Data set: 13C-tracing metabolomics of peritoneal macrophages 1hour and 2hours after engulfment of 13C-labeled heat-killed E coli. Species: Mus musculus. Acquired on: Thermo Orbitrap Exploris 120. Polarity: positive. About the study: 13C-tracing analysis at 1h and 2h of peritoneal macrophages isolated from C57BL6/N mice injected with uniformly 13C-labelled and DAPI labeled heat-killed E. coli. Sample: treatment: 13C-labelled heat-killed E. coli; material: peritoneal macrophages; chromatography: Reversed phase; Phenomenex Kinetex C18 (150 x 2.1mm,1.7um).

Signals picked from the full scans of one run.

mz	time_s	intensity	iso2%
295.151	116	5.9e4	-
271.274	116	5.9e4	-
426.218	116	5.7e4	-
301.285	116	5.7e4	-
385.183	116	5.1e4	-
181.988	116	4.6e4	-
207.018	117	2.5e5	-
290.269	117	1.1e5	-
175.169	117	1.0e5	-
318.300	117	6.4e4	-
184.002	117	6.3e4	-
231.251	117	5.1e4	-
157.159	117	4.9e4	-
365.194	117	4.9e4	-
362.217	117	4.9e4	-
249.221	117	4.5e4	-
316.285	117	4.5e4	-
139.988	117	3.9e5	-
450.343	117	3.4e5	-
186.131	117	1.7e5	-
251.619	117	8.7e4	-
135.081	117	5.1e4	-
383.204	117	5.0e4	-
230.106	117	4.9e4	-
422.311	117	5.3e5	-
525.375	117	2.0e5	-
369.264	117	2.0e5	-
443.241	117	1.7e5	-
384.290	117	1.6e5	-
272.258	117	1.0e5	-
887.565	117	9.3e4	-
199.130	117	7.8e4	-
339.289	117	6.9e4	-
269.211	117	5.9e4	-
763.532	117	4.9e4	-
326.317	117	4.8e4	-
133.033	117	4.4e4	-
388.306	117	5.8e4	-
511.303	117	5.6e4	-
393.298	117	5.0e4	-
288.253	117	4.8e4	-
92.504	117	4.8e4	-
285.290	117	4.4e4	-
132.531	118	3.8e5	-
400.764	118	2.0e5	-
399.764	118	2.0e5	-
245.211	118	1.8e5	-
267.193	118	1.2e5	-
186.222	118	8.6e4	-
369.225	118	8.2e4	-
508.376	118	7.0e4	-
211.169	118	6.3e4	-
311.221	118	5.1e4	-
288.290	118	2.4e5	-
344.280	118	1.3e5	-
401.761	118	7.7e4	-
227.201	118	3.1e5	-
215.164	118	1.1e5	-
244.137	118	6.5e4	-
237.146	118	5.7e4	-
141.091	118	5.2e4	-
343.295	119	5.9e5	-
365.277	119	2.9e5	-
197.154	119	1.0e5	-
244.264	119	9.1e4	-
240.232	119	6.1e4	-
213.110	119	4.8e4	-
143.107	119	4.6e4	-
403.743	119	4.5e4	-
226.012	119	4.3e4	-
216.141	119	2.4e5	-
298.274	119	1.9e5	-
214.180	119	1.3e5	-
401.266	119	1.2e5	-
132.035	119	1.2e5	-
236.162	119	9.8e4	-
526.314	119	9.7e4	-
524.275	119	7.7e4	-
133.530	119	7.3e4	-
414.321	119	6.2e4	-
381.188	119	5.4e4	-
280.263	119	5.4e4	-
383.259	119	4.6e4	-
230.248	119	4.1e5	-
227.164	119	9.4e4	-
627.535	119	9.4e4	-
99.081	119	6.8e4	-
904.591	119	5.9e4	-
179.143	119	5.7e4	-
371.316	119	4.8e4	-
125.096	119	4.6e4	-
163.112	119	3.9e5	-
249.162	119	2.3e5	-
415.194	119	7.1e4	-
90.009	119	5.6e4	-
286.274	119	4.5e4	-
546.353	120	8.4e4	-
370.295	120	8.1e4	-
271.227	120	4.4e4	-
340.230	120	4.1e5	-
277.128	120	1.4e5	-
235.114	120	1.4e5	-
375.212	120	1.3e5	-
89.008	120	9.9e4	-
428.194	120	9.1e4	-
324.301	120	9.1e4	-
195.138	120	8.4e4	-
214.601	120	8.4e4	-
234.114	120	7.0e4	-
411.189	120	5.5e4	-
203.091	120	4.9e4	-
215.598	120	4.6e4	-
426.194	120	4.3e4	-
223.988	120	5.4e5	-
299.110	120	5.0e5	-
326.215	120	2.3e5	-
277.216	120	1.5e5	-
322.186	120	1.5e5	-
327.141	120	1.1e5	-
213.600	120	1.0e5	-
185.117	120	1.0e5	-
155.143	120	1.0e5	-
528.309	120	9.8e4	-
348.274	120	9.5e4	-
683.471	120	8.7e4	-
327.217	120	8.4e4	-
426.171	120	5.5e4	-
231.106	120	5.1e4	-
235.130	120	4.7e4	-
270.279	120	4.5e4	-
385.167	120	4.3e4	-
470.309	120	4.3e4	-
302.305	120	3.3e5	-
369.263	120	1.3e5	-
376.306	120	1.1e5	-
369.204	120	6.6e4	-
350.217	120	6.2e4	-
522.336	120	4.5e4	-
450.343	121	3.5e5	-
224.988	121	7.1e4	-
349.199	121	5.5e4	-
544.347	121	5.1e4	-
341.157	121	5.0e4	-
136.022	121	8.5e4	-
99.014	121	7.2e4	-
214.253	121	7.0e4	-
272.258	121	2.4e5	-
340.357	121	1.5e5	-
836.544	121	9.6e4	-
399.361	121	8.7e4	-
241.216	121	7.7e4	-
385.183	121	7.5e4	-
726.023	121	7.2e4	-
478.293	121	7.0e4	-
526.293	121	6.0e4	-
425.251	121	4.4e4	-
416.337	121	2.5e5	-
270.316	121	1.1e5	-
354.932	121	8.3e4	-
762.528	121	8.2e4	-
909.547	121	5.5e4	-
69.070	122	1.3e5	-
261.110	122	1.2e5	-
143.143	122	8.1e4	-
834.526	122	4.8e4	-
228.196	122	8.0e5	-
372.311	122	7.7e5	-
250.178	122	5.8e5	-
788.544	122	2.8e5	-
110.071	122	2.7e5	-
128.118	122	1.9e5	-
103.087	122	1.2e5	-
115.050	122	1.2e5	-
386.358	122	1.0e5	-
337.235	122	7.4e4	-
155.107	122	7.3e4	-
316.321	122	5.6e4	-
155.129	122	5.6e4	-
335.219	122	4.9e4	-
193.159	122	4.8e4	-
381.243	122	4.6e4	-
727.999	122	4.5e4	-
481.310	122	2.9e5	-
374.327	122	6.1e4	-
628.539	122	4.8e4	-
124.087	123	4.6e5	-
101.071	123	2.9e5	-
351.214	123	1.0e5	-
838.560	123	8.7e4	-
122.071	123	7.4e4	-
173.154	123	6.5e4	-
546.488	123	2.1e5	-
397.325	123	1.6e5	-
442.353	123	1.6e5	-
191.164	123	1.5e5	-
112.520	123	1.1e5	-
140.068	123	9.8e4	-
294.939	123	4.9e4	-
133.101	123	4.7e4	-
398.327	123	3.9e5	-
223.064	123	1.7e5	-
616.177	123	7.5e4	-
304.300	123	4.9e5	-
302.305	123	3.8e5	18
301.075	123	3.3e5	-
812.544	123	2.5e5	-
409.162	123	2.3e5	-
342.373	123	1.8e5	-
387.180	123	1.4e5	-
404.207	123	1.1e5	-
135.081	123	5.7e4	-
151.112	123	5.6e4	-
804.554	124	1.2e5	-
705.986	124	6.4e4	-
153.127	124	5.6e4	-
793.544	124	5.2e4	-
524.275	124	4.8e4	-
151.075	124	2.4e5	-
203.201	124	2.1e5	-
210.185	124	1.4e5	-
704.010	124	1.4e5	-
185.154	124	7.9e4	-
765.526	124	7.6e4	-
211.132	124	7.2e4	-
387.168	124	6.9e4	-
185.190	124	6.5e4	-
225.185	124	4.9e4	-
128.118	124	3.7e5	-
424.342	124	3.5e5	-
376.306	124	2.6e5	-
153.113	124	2.1e5	-
375.212	124	1.7e5	-
277.216	124	1.5e5	-
840.575	124	1.4e5	-
748.529	124	1.4e5	-
369.204	124	1.2e5	-
386.327	124	9.5e4	-
348.274	124	8.0e4	-
493.346	124	6.9e4	-
213.600	124	6.6e4	-
474.358	124	5.3e4	-
784.513	124	4.9e4	-
130.098	124	4.5e4	-
192.138	124	1.2e5	-
810.527	124	7.9e4	-
767.434	124	7.8e4	-
353.801	124	5.7e4	-
169.159	124	5.2e4	-
626.258	124	4.8e4	-
273.242	124	4.8e4	-
260.168	125	4.9e5	-
302.297	125	1.9e5	-
258.279	125	1.7e5	-
255.232	125	1.3e5	-
335.306	125	8.2e4	-
791.542	125	6.7e4	-
263.178	125	4.9e4	-
741.560	125	4.4e4	-
243.195	125	4.3e4	-
371.327	125	7.0e5	-
393.309	125	3.1e5	-
701.560	125	1.8e5	-
184.073	125	1.6e5	-
316.343	125	7.2e4	-
541.346	125	6.0e4	-
319.224	125	5.3e4	-
747.574	125	4.5e4	-
821.625	125	4.3e4	-
398.340	125	2.5e5	-
703.510	125	1.7e5	-
225.149	125	7.7e4	-
225.196	125	7.5e4	-
279.156	125	6.7e4	-
465.315	125	5.4e4	-
80.618	125	5.2e4	-
740.558	125	5.0e4	-
298.347	126	2.9e5	-
110.522	126	1.5e5	-
247.227	126	4.6e4	-
124.087	126	9.0e5	-
705.581	126	7.4e5	-
429.399	126	4.0e5	-
327.008	126	3.4e5	-
329.005	126	3.0e5	-
681.495	126	2.9e5	-
253.264	126	2.7e5	-
427.393	126	1.6e5	-
450.358	126	1.5e5	-
311.185	126	9.2e4	-
331.002	126	9.0e4	-
299.183	126	6.9e4	-
550.278	126	6.7e4	-
279.232	126	4.5e4	-
726.059	126	4.3e4	-
330.337	126	2.1e5	-
78.287	126	1.5e5	-
722.512	126	1.2e5	-
199.180	126	1.2e5	-
428.396	126	8.6e4	-
357.301	126	7.5e4	-
382.333	126	5.9e4	-
397.333	126	5.5e4	-
538.387	126	5.5e4	-
344.289	127	3.8e5	-
398.842	127	1.5e5	-
706.583	127	1.2e5	-
444.368	127	1.2e5	-
702.543	127	5.6e4	-
816.703	127	4.9e4	-
452.249	127	4.8e4	-
457.205	127	4.3e4	-
416.396	127	8.8e5	-
414.389	127	3.9e5	-
352.793	127	3.4e5	-
102.092	127	1.6e5	-
540.307	127	1.4e5	-
767.434	127	1.4e5	-
790.538	127	1.2e5	-
554.273	127	1.0e5	-
422.324	127	9.5e4	-
151.112	127	9.4e4	-
567.318	127	8.1e4	-
572.359	127	5.8e4	-
732.610	127	5.5e4	-
413.386	127	4.9e4	-
445.325	127	4.7e4	-
846.443	127	6.1e5	-
483.249	127	5.3e5	-
281.138	127	3.8e5	-
867.372	127	2.8e5	-
814.546	127	2.8e5	19
683.973	127	1.9e5	-
549.380	127	1.8e5	-
295.118	127	1.7e5	-
397.201	127	1.6e5	-
542.323	127	1.6e5	-
172.170	127	1.3e5	-
271.188	127	1.2e5	-
505.181	127	1.2e5	-
476.264	127	8.9e4	-
462.249	127	8.8e4	-
135.080	127	8.5e4	-
412.382	127	8.5e4	-
297.242	127	8.4e4	-
299.149	127	7.4e4	-
555.318	127	7.2e4	-
579.276	127	7.0e4	-
749.532	127	6.6e4	-
689.560	127	6.4e4	-
249.206	127	5.7e4	-
458.254	127	4.7e5	-
517.291	127	2.0e5	-
473.265	127	1.9e5	-
501.296	127	1.9e5	-
764.523	127	1.3e5	-
446.254	127	1.3e5	-
499.280	127	1.2e5	-
529.844	127	1.1e5	-
119.086	127	9.8e4	-
515.275	127	9.5e4	-
114.103	127	8.1e4	-
256.583	127	6.3e4	-
235.133	127	5.6e4	-
502.498	127	5.5e4	-
488.301	127	5.1e4	-
551.857	127	5.0e4	-
718.539	128	4.6e5	-
78.175	128	3.7e5	-
402.358	128	2.8e5	-
295.190	128	2.6e5	-
530.324	128	2.4e5	-
527.367	128	2.2e5	-
771.610	128	1.7e5	-
766.539	128	1.5e5	-
476.374	128	8.2e4	-
723.516	128	7.2e4	-
684.976	128	7.2e4	-
571.393	128	6.7e4	-
79.029	128	5.2e4	-
352.291	128	8.1e5	-
747.610	128	3.4e5	-
811.669	128	3.2e5	-
505.353	128	2.9e5	-
507.831	128	2.1e5	-
545.286	128	1.7e5	-
110.522	128	1.3e5	-
717.527	128	1.3e5	-
746.569	128	1.0e5	-
342.278	128	9.1e4	-
755.574	128	4.7e4	-
369.352	128	4.6e4	-
483.340	128	3.9e5	-
485.818	128	2.9e5	-
201.185	128	2.8e5	-
344.791	128	9.7e4	-
135.080	128	6.8e4	-
165.164	128	5.1e4	-
153.127	128	4.7e4	-
461.327	129	5.4e5	-
286.310	129	5.0e5	-
